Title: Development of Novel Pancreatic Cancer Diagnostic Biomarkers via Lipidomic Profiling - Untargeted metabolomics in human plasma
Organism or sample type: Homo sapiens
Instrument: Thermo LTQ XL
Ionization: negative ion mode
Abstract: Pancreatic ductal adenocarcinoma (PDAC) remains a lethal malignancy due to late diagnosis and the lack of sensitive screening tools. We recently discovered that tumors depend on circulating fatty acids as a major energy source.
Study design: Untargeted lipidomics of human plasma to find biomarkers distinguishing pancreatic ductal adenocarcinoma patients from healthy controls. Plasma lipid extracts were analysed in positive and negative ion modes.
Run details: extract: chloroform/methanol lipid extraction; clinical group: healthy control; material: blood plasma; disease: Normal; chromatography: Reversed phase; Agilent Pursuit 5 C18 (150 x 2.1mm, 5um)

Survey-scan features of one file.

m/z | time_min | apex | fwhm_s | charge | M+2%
473.281 | 3.71 | 2.1e5 | 5 | 1 | -
378.240 | 3.71 | 8.4e4 | 5 | - | -
528.283 | 3.72 | 3.5e4 | 3 | - | -
157.011 | 3.73 | 4.5e4 | 20 | - | -
299.258 | 3.74 | 3.4e4 | 3 | - | -
477.280 | 3.78 | 3.4e4 | 3 | - | -
612.328 | 3.81 | 1.7e5 | 5 | 1 | -
349.240 | 3.82 | 1.5e5 | 5 | - | -
588.328 | 3.83 | 3.4e5 | 5 | 1 | -
524.276 | 3.83 | 2.5e5 | 5 | 1 | -
526.312 | 3.83 | 7.8e4 | 5 | - | -
500.275 | 3.85 | 2.5e5 | 5 | 1 | -
564.328 | 3.88 | 2.4e6 | 6 | 1 | 5
554.300 | 3.88 | 9.7e4 | 6 | - | -
504.308 | 3.89 | 3.5e4 | 3 | - | -
476.276 | 3.90 | 7.0e5 | 5 | 1 | -
632.315 | 3.91 | 6.0e4 | 12 | - | -
346.176 | 3.94 | 6.5e4 | 4 | - | -
608.315 | 3.97 | 7.8e4 | 9 | - | -
379.233 | 3.97 | 7.0e4 | 4 | - | -
180.972 | 4.00 | 7.1e4 | 8 | - | -
157.011 | 4.00 | 3.5e4 | 6 | - | -
248.959 | 4.01 | 7.5e4 | 6 | - | -
590.343 | 4.03 | 1.6e5 | 4 | 1 | -
295.226 | 4.03 | 3.4e4 | 3 | - | -
566.344 | 4.04 | 1.5e5 | 4 | 1 | -
271.227 | 4.05 | 3.5e4 | 4 | - | -
530.299 | 4.06 | 1.4e5 | 8 | - | -
540.328 | 4.07 | 4.5e6 | 7 | 1 | 5
480.307 | 4.07 | 6.9e4 | 6 | - | -
102.975 | 4.07 | 6.7e4 | 3 | - | -
154.974 | 4.07 | 6.2e4 | 10 | - | -
128.975 | 4.07 | 4.0e4 | 3 | - | -
532.296 | 4.07 | 3.8e4 | 11 | - | -
115.161 | 4.10 | 3.4e4 | 4 | - | -
543.336 | 4.10 | 2.9e4 | 3 | - | -
452.276 | 4.11 | 4.1e5 | 5 | 1 | -
531.303 | 4.12 | 3.4e4 | 6 | - | -
339.231 | 4.15 | 2.6e5 | 5 | 1 | -
556.315 | 4.17 | 7.6e4 | 5 | - | -
566.343 | 4.18 | 1.6e6 | 5 | 1 | 5
297.242 | 4.18 | 5.0e4 | 2 | - | -
478.292 | 4.19 | 3.9e5 | 5 | 1 | -
218.971 | 4.19 | 4.3e4 | 21 | - | -
391.284 | 4.19 | 3.1e4 | 4 | - | -
634.330 | 4.21 | 6.2e4 | 6 | - | -
271.227 | 4.23 | 4.7e5 | 5 | 1 | -
339.214 | 4.23 | 9.1e4 | 4 | - | -
436.281 | 4.29 | 1.5e5 | 5 | - | -
524.333 | 4.29 | 1.4e5 | 5 | 1 | -
465.339 | 4.29 | 7.2e4 | 7 | - | -
157.011 | 4.29 | 4.4e4 | 12 | - | -
592.359 | 4.31 | 3.0e4 | 3 | - | -
554.344 | 4.33 | 1.5e5 | 9 | 1 | -
297.242 | 4.33 | 3.9e4 | 3 | - | -
392.316 | 4.34 | 2.9e4 | 3 | - | -
112.985 | 4.36 | 6.1e5 | 21 | - | -
248.959 | 4.36 | 1.6e5 | 16 | - | -
180.972 | 4.36 | 1.3e5 | 18 | - | -
102.957 | 4.36 | 6.1e4 | 11 | - | -
238.930 | 4.36 | 3.3e4 | 7 | - | -
462.297 | 4.36 | 2.9e4 | 3 | - | -
526.349 | 4.37 | 9.5e4 | 5 | - | -
316.947 | 4.37 | 7.8e4 | 16 | - | -
479.354 | 4.40 | 8.2e4 | 8 | - | -
509.328 | 4.41 | 4.9e4 | 3 | - | -
735.578 | 4.41 | 4.5e4 | 7 | - | -
327.232 | 4.42 | 2.2e5 | 4 | 1 | -
745.607 | 4.42 | 8.5e4 | 6 | 1 | -
480.307 | 4.43 | 4.9e4 | 3 | - | -
465.302 | 4.48 | 3.1e6 | 5 | 1 | 5
533.289 | 4.48 | 1.0e5 | 4 | - | -
659.547 | 4.48 | 6.9e4 | 6 | - | -
493.370 | 4.50 | 1.0e5 | 4 | - | -
303.232 | 4.50 | 8.1e4 | 5 | - | -
396.216 | 4.51 | 9.4e4 | 4 | - | -
669.575 | 4.51 | 8.5e4 | 9 | - | -
636.346 | 4.51 | 5.6e4 | 9 | - | -
279.232 | 4.52 | 2.8e5 | 3 | - | -
445.330 | 4.52 | 1.4e5 | 4 | - | -
389.207 | 4.52 | 1.1e5 | 4 | - | -
439.377 | 4.52 | 7.9e4 | 2 | - | -
363.208 | 4.53 | 1.9e5 | 3 | - | -
453.205 | 4.53 | 8.9e4 | 2 | - | -
480.307 | 4.54 | 4.4e5 | 4 | 1 | -
568.359 | 4.56 | 8.8e5 | 7 | 1 | 5
558.331 | 4.57 | 5.1e4 | 5 | - | -
794.506 | 4.63 | 3.4e4 | 3 | - | -
157.011 | 4.64 | 3.3e4 | 6 | - | -
479.317 | 4.65 | 1.1e5 | 8 | - | -
507.385 | 4.65 | 4.0e4 | 5 | - | -
313.237 | 4.65 | 2.9e4 | 3 | - | -
778.510 | 4.66 | 4.1e4 | 3 | - | -
102.957 | 4.69 | 5.5e4 | 7 | - | -
299.258 | 4.71 | 1.4e5 | 6 | - | -
238.931 | 4.72 | 3.4e4 | 5 | - | -
464.312 | 4.75 | 2.5e5 | 4 | - | -
574.420 | 4.75 | 7.2e4 | 3 | - | -
580.336 | 4.75 | 6.5e4 | 2 | - | -
521.401 | 4.75 | 5.4e4 | 4 | - | -
441.393 | 4.76 | 2.8e5 | 4 | 1 | -
493.334 | 4.76 | 2.3e5 | 7 | 1 | -
255.232 | 4.76 | 9.2e4 | 4 | - | -
248.959 | 4.77 | 4.9e5 | 13 | - | -
365.207 | 4.77 | 6.9e4 | 4 | - | -
180.972 | 4.78 | 3.8e5 | 11 | - | -
384.934 | 4.78 | 1.1e5 | 12 | - | -
447.346 | 4.78 | 7.7e4 | 9 | - | -
507.349 | 4.78 | 6.3e4 | 6 | - | -
449.361 | 4.78 | 6.2e4 | 9 | - | -
327.289 | 4.79 | 8.0e4 | 6 | - | -
112.985 | 4.80 | 1.4e6 | 11 | - | -
316.947 | 4.80 | 2.7e5 | 12 | - | -
393.276 | 4.83 | 9.4e4 | 10 | - | -
409.367 | 4.83 | 8.8e4 | 4 | - | -
281.247 | 4.84 | 1.9e5 | 5 | - | -
421.367 | 4.84 | 1.1e5 | 4 | - | -
391.223 | 4.84 | 5.7e4 | 4 | - | -
425.362 | 4.87 | 1.2e5 | 5 | - | -
397.367 | 4.88 | 2.2e5 | 3 | 1 | -
334.250 | 4.89 | 1.8e5 | 4 | - | -
344.279 | 4.89 | 1.2e5 | 5 | - | -
336.248 | 4.89 | 5.6e4 | 3 | - | -
102.957 | 4.91 | 7.1e4 | 16 | - | -
394.271 | 4.91 | 4.9e4 | 3 | - | -
157.011 | 4.92 | 3.4e4 | 3 | - | -
238.930 | 4.96 | 4.2e4 | 10 | - | -
379.290 | 4.99 | 4.2e4 | 3 | - | -
377.292 | 5.00 | 1.4e5 | 5 | - | -
387.321 | 5.00 | 7.9e4 | 4 | - | -
564.341 | 5.01 | 8.7e5 | 6 | 1 | 7
299.232 | 5.01 | 7.9e4 | 4 | - | -
346.175 | 5.02 | 1.5e6 | 5 | 1 | -
857.513 | 5.04 | 1.0e5 | 6 | 1 | -
833.514 | 5.06 | 1.1e5 | 6 | 1 | -
409.309 | 5.09 | 3.4e4 | 3 | - | -
411.382 | 5.10 | 1.1e5 | 4 | 1 | -
883.530 | 5.10 | 3.4e4 | 6 | - | -
859.529 | 5.11 | 4.3e4 | 10 | - | -
238.930 | 5.12 | 2.8e4 | 10 | - | -
860.534 | 5.15 | 2.2e4 | 5 | - | -
154.974 | 5.15 | 2.1e4 | 10 | - | -
157.011 | 5.17 | 2.9e4 | 10 | - | -
430.352 | 5.20 | 3.8e4 | 3 | - | -
491.339 | 5.24 | 9.1e4 | 4 | 1 | -
384.934 | 5.24 | 3.5e4 | 11 | - | -
835.529 | 5.32 | 1.3e5 | 7 | 1 | -
283.263 | 5.32 | 1.2e5 | 4 | - | -
425.398 | 5.32 | 3.7e4 | 2 | - | -
293.174 | 5.33 | 5.7e4 | 6 | - | -
367.239 | 5.33 | 1.8e5 | 3 | - | -
370.277 | 5.33 | 1.7e5 | 6 | - | -
393.238 | 5.33 | 8.7e4 | 5 | - | -
909.546 | 5.33 | 3.9e4 | 4 | - | -
353.304 | 5.34 | 5.1e4 | 4 | - | -
187.006 | 5.35 | 3.4e4 | 15 | - | -
885.544 | 5.37 | 6.9e5 | 8 | 1 | 13
343.993 | 5.37 | 1.9e5 | 19 | - | -
465.302 | 5.37 | 1.5e5 | 8 | 1 | -
311.167 | 5.39 | 3.9e4 | 5 | - | -
139.007 | 5.41 | 8.2e4 | 15 | - | -
77.099 | 5.41 | 3.8e4 | 6 | - | -
493.387 | 5.43 | 5.3e4 | 3 | - | -
293.174 | 5.44 | 6.4e4 | 9 | - | -
115.153 | 5.44 | 3.8e4 | 3 | - | -
192.972 | 5.44 | 3.7e4 | 2 | - | -
861.546 | 5.45 | 2.0e5 | 11 | 1 | 15
115.173 | 5.45 | 5.4e4 | 4 | - | -
282.969 | 5.45 | 3.7e4 | 4 | - | -
218.971 | 5.46 | 3.9e4 | 4 | - | -
327.264 | 5.52 | 2.4e5 | 3 | 1 | -
162.982 | 5.52 | 4.1e4 | 29 | - | -
115.173 | 5.58 | 2.8e4 | 4 | - | -
145.766 | 5.58 | 2.4e4 | 2 | - | -
888.563 | 5.60 | 3.1e4 | 12 | - | -
293.174 | 5.77 | 1.9e4 | 7 | - | -
129.975 | 5.77 | 1.9e4 | 19 | - | -
864.564 | 5.79 | 2.1e4 | 8 | - | -
863.562 | 5.84 | 4.0e4 | 11 | - | -
248.959 | 5.89 | 2.4e5 | 25 | - | -
180.972 | 5.89 | 1.7e5 | 28 | - | -
316.946 | 5.89 | 1.2e5 | 23 | - | -
238.931 | 5.89 | 3.0e4 | 23 | - | -
306.918 | 5.89 | 2.5e4 | 20 | - | -
593.403 | 5.89 | 2.2e4 | 3 | - | -
170.944 | 5.89 | 1.7e4 | 9 | - | -
112.985 | 5.90 | 7.1e5 | 26 | - | -
102.957 | 5.90 | 5.0e4 | 23 | - | -
384.933 | 5.90 | 4.7e4 | 21 | - | -
118.992 | 5.90 | 1.8e4 | 71 | - | -
729.611 | 5.94 | 5.1e4 | 7 | 1 | -
787.517 | 6.01 | 3.0e4 | 7 | - | -
719.530 | 6.03 | 2.4e5 | 8 | 1 | 9
653.580 | 6.09 | 4.7e4 | 7 | 1 | -
745.546 | 6.13 | 1.9e5 | 8 | 1 | 11
128.974 | 6.13 | 1.5e4 | 7 | - | -
813.533 | 6.14 | 2.1e4 | 9 | - | -
554.476 | 6.21 | 3.7e4 | 6 | 1 | -
157.011 | 6.24 | 1.9e4 | 24 | - | -
248.959 | 6.26 | 9.7e4 | 9 | - | -
